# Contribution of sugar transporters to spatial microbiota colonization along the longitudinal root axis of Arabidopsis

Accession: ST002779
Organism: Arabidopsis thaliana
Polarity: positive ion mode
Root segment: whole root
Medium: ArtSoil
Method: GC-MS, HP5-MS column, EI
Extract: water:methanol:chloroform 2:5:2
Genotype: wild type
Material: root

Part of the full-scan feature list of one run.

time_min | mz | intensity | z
15.43 | 322.165 | 3.3e3 | -
15.43 | 220.106 | 3.2e3 | -
15.43 | 230.119 | 2.8e3 | -
15.43 | 157.074 | 2.1e4 | 1
15.43 | 277.157 | 1.5e4 | 1
15.43 | 133.019 | 8.3e3 | -
15.43 | 129.041 | 7.8e3 | -
15.43 | 89.045 | 5.5e3 | 1
15.43 | 130.061 | 4.8e3 | -
15.43 | 405.190 | 4.2e3 | -
15.43 | 406.197 | 4.0e3 | -
15.43 | 523.241 | 3.6e3 | 1
15.43 | 423.203 | 3.5e3 | 1
15.43 | 169.075 | 3.4e3 | -
15.43 | 407.186 | 3.1e3 | -
15.43 | 102.052 | 2.9e3 | -
15.45 | 297.143 | 1.3e4 | 1
15.47 | 295.114 | 1.6e4 | 1
15.47 | 207.041 | 1.4e4 | 1
15.47 | 281.062 | 1.2e4 | 1
15.47 | 369.135 | 8.2e3 | -
15.47 | 140.038 | 5.8e3 | -
15.47 | 355.085 | 4.4e3 | 1
15.47 | 370.136 | 3.4e3 | -
15.47 | 341.031 | 2.9e3 | 1
15.47 | 140.037 | 7.3e3 | -
15.47 | 322.141 | 3.4e3 | -
15.48 | 116.057 | 5.5e3 | -
15.51 | 173.105 | 7.1e3 | -
15.51 | 172.101 | 5.8e3 | -
15.51 | 216.095 | 4.4e3 | -
15.51 | 70.078 | 3.2e3 | -
15.51 | 285.235 | 2.3e4 | 1
15.51 | 95.089 | 2.3e4 | 1
15.51 | 81.073 | 2.2e4 | -
15.51 | 67.057 | 2.0e4 | -
15.51 | 133.069 | 1.9e4 | -
15.51 | 61.013 | 1.9e4 | 1
15.51 | 77.026 | 1.9e4 | -
15.51 | 116.034 | 1.8e4 | -
15.51 | 243.183 | 1.7e4 | -
15.51 | 98.076 | 1.6e4 | -
15.51 | 269.203 | 1.6e4 | 1
15.51 | 171.090 | 1.5e4 | -
15.51 | 83.088 | 1.4e4 | -
15.51 | 72.042 | 1.4e4 | -
15.51 | 187.121 | 1.3e4 | -
15.51 | 229.169 | 1.3e4 | -
15.51 | 269.273 | 1.3e4 | 1
15.51 | 257.201 | 1.2e4 | 1
15.51 | 111.084 | 1.1e4 | -
15.51 | 159.089 | 1.0e4 | -
15.51 | 227.154 | 1.0e4 | 1
15.51 | 97.103 | 9.4e3 | -
15.51 | 85.051 | 8.7e3 | -
15.51 | 97.068 | 8.6e3 | -
15.51 | 271.216 | 8.6e3 | 1
15.51 | 215.153 | 8.2e3 | -
15.51 | 109.105 | 7.9e3 | 1
15.51 | 213.139 | 7.5e3 | -
15.51 | 99.068 | 7.2e3 | -
15.51 | 241.170 | 6.8e3 | -
15.51 | 84.060 | 6.6e3 | -
15.51 | 299.251 | 6.6e3 | 1
15.51 | 202.140 | 6.3e3 | -
15.51 | 105.040 | 5.8e3 | -
15.51 | 199.122 | 5.8e3 | 1
15.51 | 283.219 | 5.3e3 | -
15.51 | 195.182 | 5.1e3 | -
15.51 | 112.092 | 5.0e3 | -
15.51 | 83.052 | 4.8e3 | -
15.51 | 255.186 | 4.4e3 | 1
15.51 | 71.088 | 4.1e3 | -
15.51 | 121.105 | 4.0e3 | -
15.51 | 91.058 | 4.0e3 | 1
15.51 | 107.089 | 3.9e3 | -
15.51 | 230.172 | 3.8e3 | -
15.51 | 135.121 | 3.6e3 | 1
15.51 | 312.258 | 3.3e3 | -
15.51 | 82.077 | 3.2e3 | -
15.51 | 86.056 | 3.1e3 | -
15.51 | 216.153 | 3.1e3 | -
15.51 | 134.064 | 3.1e3 | -
15.51 | 154.140 | 2.9e3 | -
15.51 | 174.110 | 2.8e3 | -
15.51 | 68.062 | 2.8e3 | -
15.51 | 84.089 | 2.7e3 | -
15.51 | 135.057 | 2.7e3 | -
15.51 | 327.284 | 2.7e3 | -
15.51 | 125.100 | 2.7e3 | -
15.51 | 69.035 | 9.4e3 | -
15.51 | 89.045 | 8.6e3 | -
15.51 | 157.074 | 8.4e3 | 1
15.51 | 93.073 | 6.5e3 | 1
15.51 | 244.183 | 4.2e3 | -
15.51 | 101.010 | 3.3e3 | -
15.51 | 149.134 | 2.9e3 | -
15.51 | 115.024 | 2.8e3 | -
15.52 | 204.107 | 2.0e4 | -
15.52 | 243.131 | 1.6e4 | -
15.52 | 189.085 | 8.0e3 | -
15.52 | 205.112 | 6.9e3 | -
15.52 | 244.131 | 3.6e3 | -
15.52 | 169.074 | 2.2e4 | 1
15.52 | 271.128 | 1.6e4 | 1
15.52 | 191.098 | 9.8e3 | 1
15.52 | 103.060 | 7.7e3 | -
15.52 | 331.167 | 6.7e3 | -
15.52 | 231.100 | 5.1e3 | -
15.52 | 332.173 | 4.7e3 | -
15.52 | 162.059 | 4.2e3 | -
15.52 | 245.121 | 3.8e3 | -
15.52 | 333.174 | 2.7e3 | -
15.52 | 127.030 | 3.9e3 | -
15.57 | 282.198 | 6.6e3 | 1
15.57 | 238.207 | 3.1e3 | 1
15.57 | 435.199 | 2.9e3 | 1
15.58 | 319.168 | 1.1e4 | 1
15.58 | 293.147 | 5.8e3 | -
15.58 | 129.075 | 4.6e3 | -
15.58 | 306.155 | 4.5e3 | -
15.58 | 277.157 | 3.6e3 | -
15.58 | 433.190 | 3.4e3 | 1
15.58 | 157.074 | 3.3e3 | -
15.58 | 307.161 | 3.2e3 | -
15.58 | 221.093 | 3.0e3 | -
15.58 | 333.149 | 2.1e4 | 1
15.58 | 292.144 | 1.6e4 | -
15.58 | 305.152 | 1.3e4 | -
15.58 | 359.167 | 3.1e3 | -
15.58 | 318.159 | 2.9e3 | -
15.60 | 234.043 | 3.9e3 | 1
15.63 | 146.069 | 3.6e3 | -
15.66 | 116.055 | 3.0e3 | -
15.67 | 143.044 | 7.6e3 | -
15.67 | 144.050 | 5.2e3 | -
15.67 | 305.144 | 5.1e3 | -
15.67 | 232.090 | 4.6e3 | -
15.67 | 366.132 | 3.7e3 | 1
15.67 | 174.080 | 2.8e3 | -
15.75 | 354.142 | 5.2e3 | -
15.76 | 221.078 | 4.3e3 | -
15.76 | 156.089 | 4.2e3 | -
15.77 | 207.055 | 2.9e3 | -
15.80 | 333.149 | 2.1e4 | 1
15.80 | 292.143 | 8.7e3 | 1
15.80 | 143.058 | 4.0e3 | -
15.81 | 67.056 | 3.3e3 | -
15.81 | 83.085 | 3.0e3 | -
15.82 | 136.116 | 5.6e3 | -
15.82 | 122.100 | 5.4e3 | -
15.82 | 69.072 | 4.2e3 | -
15.82 | 173.065 | 9.5e3 | -
15.82 | 71.992 | 3.6e3 | -
15.82 | 285.105 | 3.0e3 | 1
15.82 | 99.043 | 2.7e3 | -
15.82 | 100.026 | 1.5e4 | -
15.82 | 261.121 | 9.3e3 | -
15.82 | 188.098 | 4.3e3 | -
15.82 | 171.080 | 4.0e3 | -
15.82 | 174.057 | 3.9e3 | -
15.82 | 115.070 | 3.5e3 | -
15.83 | 359.151 | 2.1e4 | 1
15.83 | 374.175 | 1.8e4 | 1
15.83 | 131.041 | 1.0e4 | -
15.83 | 101.053 | 8.3e3 | -
15.83 | 100.056 | 7.3e3 | -
15.83 | 133.042 | 5.5e3 | -
15.83 | 200.074 | 3.9e3 | -
15.83 | 172.076 | 3.5e3 | -
15.83 | 116.065 | 3.3e3 | -
15.83 | 242.094 | 2.9e3 | -
15.83 | 129.053 | 1.1e4 | -
15.83 | 207.068 | 4.0e3 | -
15.85 | 221.092 | 3.4e3 | -
15.86 | 200.069 | 3.5e3 | -
15.87 | 130.068 | 2.4e4 | -
15.87 | 202.076 | 2.0e4 | -
15.87 | 232.122 | 1.1e4 | -
15.87 | 213.091 | 1.0e4 | -
15.87 | 128.055 | 9.4e3 | -
15.87 | 142.062 | 8.0e3 | -
15.87 | 185.074 | 7.8e3 | -
15.87 | 116.054 | 6.7e3 | -
15.87 | 261.118 | 6.0e3 | -
15.87 | 101.044 | 5.9e3 | -
15.87 | 127.044 | 5.1e3 | -
15.87 | 184.061 | 4.8e3 | -
15.87 | 114.040 | 4.8e3 | -
15.87 | 156.039 | 4.7e3 | -
15.87 | 230.114 | 4.6e3 | -
15.87 | 203.084 | 4.5e3 | -
15.87 | 241.089 | 4.4e3 | -
15.87 | 144.053 | 4.3e3 | -
15.87 | 174.062 | 4.0e3 | -
15.87 | 233.122 | 3.8e3 | -
15.87 | 173.061 | 3.7e3 | -
15.87 | 214.089 | 3.2e3 | -
15.87 | 155.065 | 3.2e3 | -
15.87 | 88.032 | 3.1e3 | -
